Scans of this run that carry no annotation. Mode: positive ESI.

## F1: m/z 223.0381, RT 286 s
tall (>50%): 190.981, 207.013, 208.994
medium (15-50%): 130.975, 169.014, 209.995
short (<15%): 67.020, 81.037, 136.983, 148.990, 151.000, 166.998, 167.036, 171.011, 181.059, 191.982, 192.971, 194.979, 198.937, 208.012, 210.991, 214.969

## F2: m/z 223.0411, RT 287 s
tall (>50%): 130.975, 190.981, 207.013, 208.994
medium (15-50%): 209.991
short (<15%): 151.004

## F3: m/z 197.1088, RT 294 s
tall (>50%): 98.029, 124.085, 154.050
medium (15-50%): 70.030, 72.046, 153.041, 169.111, 197.109
short (<15%): 83.982, 100.045, 105.015, 111.998, 125.045, 126.054, 141.114, 152.085, 180.080

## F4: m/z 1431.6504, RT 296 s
tall (>50%): 309.113, 440.214
medium (15-50%): 441.217
short (<15%): 211.055, 244.095, 281.117, 282.117, 310.112, 376.142, 414.203, 442.221, 536.211, 667.310

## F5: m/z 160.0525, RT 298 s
tall (>50%): 130.039
medium (15-50%): 92.988, 115.026, 132.054, 143.049, 160.052
short (<15%): 83.983, 105.999, 112.961, 117.030, 131.045, 142.039, 158.035

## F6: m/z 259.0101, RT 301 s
tall (>50%): 130.975, 148.988
medium (15-50%): 166.999
short (<15%): 98.944, 100.960, 112.962, 120.054, 155.036, 229.043, 230.047

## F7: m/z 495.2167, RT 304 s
tall (>50%): 105.004, 495.216
medium (15-50%): 439.152
short (<15%): 106.007, 184.055, 211.061, 212.062, 373.176, 440.156, 478.213, 479.211, 493.275

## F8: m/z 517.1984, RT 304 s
tall (>50%): 517.198
medium (15-50%): 515.368
short (<15%): 130.974, 140.042, 158.073, 335.183, 353.190, 371.166, 515.297

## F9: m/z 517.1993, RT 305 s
tall (>50%): 517.198
short (<15%): 120.057, 129.082, 130.975, 136.047, 140.042, 157.084, 167.000, 261.104, 335.176, 353.196, 514.363, 515.366

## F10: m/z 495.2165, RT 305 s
tall (>50%): 105.004, 495.216
short (<15%): 106.008, 171.040, 195.066, 211.060, 212.064, 373.175, 374.182, 439.153, 440.156, 478.213, 479.220

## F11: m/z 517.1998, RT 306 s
tall (>50%): 517.199
short (<15%): 143.086, 246.964, 514.360, 515.366

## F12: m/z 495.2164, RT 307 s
tall (>50%): 105.004, 495.216
medium (15-50%): 211.060, 439.152
short (<15%): 106.007, 195.064, 373.172, 374.184, 440.158, 478.214, 479.214

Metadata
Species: Staphylococcus sp.
Instrument: impact HD
Study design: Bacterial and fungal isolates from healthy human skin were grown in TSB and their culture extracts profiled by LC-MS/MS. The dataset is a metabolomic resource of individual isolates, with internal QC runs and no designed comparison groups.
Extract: SPE HLB, 100% MeOH elution
Medium: TSB
Material: culture extract of skin isolate
Setting: human skin isolate
Study: Human Skin Microbiome Isolates
